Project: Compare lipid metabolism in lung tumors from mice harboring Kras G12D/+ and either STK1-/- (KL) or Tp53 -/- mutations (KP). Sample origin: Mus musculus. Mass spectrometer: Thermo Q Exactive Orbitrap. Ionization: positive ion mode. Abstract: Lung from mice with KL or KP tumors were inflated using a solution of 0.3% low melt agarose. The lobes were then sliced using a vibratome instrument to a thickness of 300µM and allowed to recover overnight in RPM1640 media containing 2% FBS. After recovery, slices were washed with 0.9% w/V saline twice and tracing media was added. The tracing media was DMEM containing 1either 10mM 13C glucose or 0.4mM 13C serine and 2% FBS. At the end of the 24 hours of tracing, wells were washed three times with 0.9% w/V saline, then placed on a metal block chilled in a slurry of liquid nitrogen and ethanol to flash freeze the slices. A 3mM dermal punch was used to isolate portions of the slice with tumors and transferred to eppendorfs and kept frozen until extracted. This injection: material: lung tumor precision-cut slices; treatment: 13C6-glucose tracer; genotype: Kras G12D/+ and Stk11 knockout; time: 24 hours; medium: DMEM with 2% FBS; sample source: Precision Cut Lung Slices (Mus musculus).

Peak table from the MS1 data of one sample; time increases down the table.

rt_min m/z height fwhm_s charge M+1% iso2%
10.81 647.421 3.4e6 5 1 47 12
10.81 537.487 2.3e6 5 1 39 -
10.81 1606.039 2.0e6 5 1 117 102
10.81 634.539 1.5e6 8 1 54 -
10.81 665.431 1.2e6 5 1 51 -
10.81 1582.039 1.2e6 5 1 152 -
10.81 632.532 7.2e5 10 - - -
10.81 1596.045 6.7e5 4 1 105 68
10.81 1243.751 6.6e5 10 1 69 -
10.81 829.540 6.2e5 14 - - -
10.81 733.569 6.2e5 6 - - -
10.81 709.501 6.1e5 4 - - -
10.81 725.542 5.5e6 5 1 44 14
10.81 1566.024 3.2e6 5 1 117 60
10.81 828.595 1.7e6 7 1 78 104
10.81 832.609 1.6e6 6 1 31 39
10.81 737.582 1.5e6 4 1 29 47
10.81 735.575 1.1e6 6 1 51 -
10.81 1468.009 1.1e6 6 1 80 -
10.81 811.569 6.9e5 6 - - -
10.82 1559.050 3.8e6 5 1 96 49
10.82 926.574 3.5e6 7 - - -
10.82 784.609 2.7e6 6 1 31 -
10.82 1516.008 1.9e6 9 - - -
10.82 909.547 1.7e6 7 1 57 -
10.82 585.536 1.5e6 6 - - -
10.82 1503.055 9.6e5 5 - - -
10.82 1564.008 8.6e5 7 1 97 -
10.82 785.472 8.3e5 5 - - -
10.82 1565.073 8.2e5 4 1 76 -
10.82 1509.076 7.8e5 5 1 112 -
10.82 606.525 7.8e5 9 - - -
10.82 805.601 6.7e5 8 - - -
10.82 1659.064 6.4e5 7 1 64 -
10.82 699.542 6.2e5 13 - - -
10.83 1548.045 4.3e6 5 1 75 33
10.83 586.539 3.4e6 7 - - -
10.83 782.602 2.8e6 7 - - -
10.83 594.566 2.4e6 7 - - -
10.83 778.589 1.8e6 6 1 68 -
10.83 1537.054 1.5e6 6 1 49 -
10.83 781.599 1.4e6 7 - - -
10.83 1473.015 1.3e6 9 1 80 -
10.83 767.582 1.2e6 6 1 39 56
10.83 1572.046 1.2e6 4 1 59 -
10.83 824.543 1.1e6 11 1 56 -
10.83 1541.071 7.7e5 4 - - -
10.83 711.495 7.2e5 7 - - -
10.83 929.584 6.2e5 8 - - -
10.84 1500.046 5.8e6 5 1 73 36
10.84 762.565 1.0e6 7 - - -
10.84 777.587 8.1e5 4 - - -
10.85 590.553 6.3e6 7 1 43 -
10.85 1511.050 5.7e6 5 1 99 44
10.85 592.560 5.5e6 7 1 30 -
10.85 588.546 5.4e6 7 1 51 -
10.85 1524.046 3.1e6 6 1 83 45
10.85 927.577 1.9e6 7 - - -
10.85 793.498 1.9e6 8 1 40 -
10.85 763.570 1.8e6 6 - - -
10.85 809.542 1.6e6 7 1 44 -
10.85 729.505 1.3e6 3 1 46 -
10.85 761.563 1.3e6 5 - - -
10.85 786.616 1.2e6 5 - - -
10.85 828.537 1.0e6 12 - - -
10.85 844.605 7.9e5 6 - - -
10.86 769.498 6.0e6 8 - - -
10.86 777.536 4.6e6 7 1 48 -
10.86 1535.050 3.3e6 5 1 77 -
10.86 584.532 2.5e6 6 - - -
10.86 780.596 2.3e6 7 - - -
10.86 587.543 2.1e6 7 - - -
10.86 582.525 1.5e6 6 1 49 -
10.86 808.584 1.4e6 12 1 51 -
10.86 752.534 1.2e6 5 - - -
10.86 1656.053 1.2e6 8 1 92 63
10.86 1449.015 1.1e6 6 1 115 -
10.86 806.603 1.1e6 6 1 50 76
10.86 907.590 9.8e5 7 1 38 -
10.86 1517.071 8.5e5 5 - - -
10.86 773.572 7.6e5 6 - - -
10.86 792.516 6.7e5 7 - - -
10.87 866.589 2.2e6 8 1 60 -
10.87 581.522 1.2e6 7 - - -
10.87 804.595 1.0e6 7 - - -
10.87 1540.006 8.7e5 7 1 111 -
10.87 759.556 8.5e5 6 - - -
10.87 808.539 7.6e5 7 - - -
10.87 687.495 6.4e5 4 - - -
10.88 783.547 2.8e6 5 - - -
10.88 1632.053 2.5e6 7 1 88 50
10.88 783.606 1.3e6 6 - - -
10.88 1527.051 1.2e6 5 1 96 58
10.88 766.579 7.6e5 7 - - -
10.88 806.532 7.4e5 8 - - -
10.88 905.584 6.0e6 7 1 42 -
10.88 1517.011 1.5e6 9 - - -
10.88 1354.974 1.4e6 4 1 95 61
10.88 538.482 1.2e6 7 1 50 -
10.88 735.499 1.1e6 17 - - -
10.88 763.607 8.3e5 5 - - -
10.88 1378.975 6.4e5 4 1 88 -
10.88 616.491 6.1e5 6 - - -
10.89 750.563 4.9e6 5 1 43 -
10.89 611.474 4.6e6 5 1 64 -
10.89 784.584 2.7e6 8 1 43 -
10.89 770.502 2.6e6 8 - - -
10.89 510.487 2.2e6 5 1 40 -
10.89 848.579 1.9e6 6 - - -
10.89 760.584 1.2e6 8 - - -
10.89 768.517 1.2e6 4 1 34 -
10.89 614.484 1.1e6 5 - - -
10.89 862.624 1.0e6 6 - - -
10.89 786.545 8.8e5 5 1 64 -
10.89 762.604 7.7e5 5 - - -
10.90 888.558 3.8e6 7 1 48 -
10.90 761.543 1.1e6 7 1 42 23
10.90 615.488 9.0e5 6 - - -
10.91 690.506 2.6e6 12 - - -
10.91 800.521 1.8e6 5 - - -
10.91 1209.746 8.9e5 5 1 73 -
10.91 744.516 7.1e5 7 1 52 -
10.91 617.494 6.5e5 4 - - -
10.92 842.590 6.7e6 5 1 55 13
10.92 785.542 2.4e6 5 - - -
10.92 1244.784 1.4e6 6 1 76 27
10.92 845.599 1.4e6 5 1 45 -
10.92 531.462 7.8e5 11 - - -
10.92 863.627 6.1e5 5 - - -
10.93 843.657 1.6e6 13 1 69 -
10.93 784.539 1.3e6 4 - - -
10.93 1249.738 8.3e5 5 1 78 -
10.94 649.518 5.6e6 5 1 55 13
10.94 612.591 4.7e6 10 1 38 13
10.94 826.594 3.5e6 14 1 51 -
10.94 729.515 2.8e6 4 1 34 -
10.94 734.495 2.4e6 18 - - -
10.94 821.532 2.2e6 4 1 48 -
10.94 566.417 9.2e5 5 - - -
10.94 1024.677 9.0e5 5 1 60 -
10.94 760.538 8.9e5 4 - - -
10.94 652.528 8.2e5 5 1 55 -
10.94 737.639 7.9e5 8 - - -
10.94 782.530 7.7e5 3 - - -
10.94 760.511 4.9e6 15 - - -
10.94 809.515 3.7e6 13 1 34 47
10.94 757.574 2.5e6 5 1 38 -
10.94 683.569 7.6e5 5 - - -
10.94 639.497 7.5e5 5 1 64 -
10.94 685.576 6.9e5 4 - - -
10.95 568.534 6.2e6 5 1 46 12
10.95 634.480 4.6e6 5 1 40 18
10.95 752.542 2.6e6 5 - - -
10.95 864.558 2.3e6 6 1 53 -
10.95 735.516 1.5e6 4 1 42 -
10.95 566.513 1.3e6 5 1 37 -
10.95 637.490 1.2e6 5 1 47 -
10.95 863.554 1.0e6 9 - - -
10.95 693.516 8.2e5 8 - - -
10.95 824.769 6.1e5 27 - - -
10.96 824.579 4.3e6 5 1 52 -
10.96 881.584 2.2e6 12 1 53 27
10.96 677.691 1.4e6 3 1 56 -
10.96 1545.043 1.3e6 4 1 113 87
10.96 1594.055 8.3e5 4 1 101 -
10.96 666.529 8.0e5 11 - - -
10.96 714.546 6.1e5 5 - - -
10.97 808.511 7.2e6 14 - - -
10.97 820.578 5.8e6 5 1 37 17
10.97 713.510 3.3e6 5 - - -
10.97 749.531 2.8e6 3 1 45 -
10.97 761.515 2.7e6 11 - - -
10.97 714.506 2.6e6 5 1 46 -
10.97 803.552 2.5e6 4 1 39 20
10.97 776.521 2.3e6 5 1 41 -
10.97 819.514 2.2e6 4 1 49 -
10.97 1570.054 1.6e6 3 1 83 49
10.97 779.552 1.4e6 4 - - -
10.97 731.519 1.4e6 4 1 63 -
10.97 512.503 1.3e6 5 - - -
10.97 739.549 6.1e5 5 - - -
10.98 796.577 3.3e6 5 1 42 -
10.98 705.553 2.2e6 4 1 35 -
10.98 928.590 1.5e6 6 1 46 -
10.98 691.509 1.1e6 8 - - -
10.98 754.500 6.6e5 5 - - -
10.98 640.569 6.3e5 5 - - -
10.99 782.543 3.1e6 7 - - -
10.99 751.557 2.0e6 8 1 32 -
10.99 1428.028 6.6e5 4 - - -
11.00 1451.031 3.3e6 4 1 98 -
11.00 1475.030 2.8e6 4 1 87 42
11.00 637.518 1.2e6 9 - - -
11.00 911.563 7.4e5 6 1 79 -
11.00 897.546 6.2e5 4 - - -
11.01 891.534 1.1e6 6 1 67 -
11.01 914.573 9.9e5 6 1 59 -
11.01 1455.046 8.4e5 7 - - -
11.01 1431.028 8.0e5 4 - - -
11.01 795.588 6.8e5 4 - - -
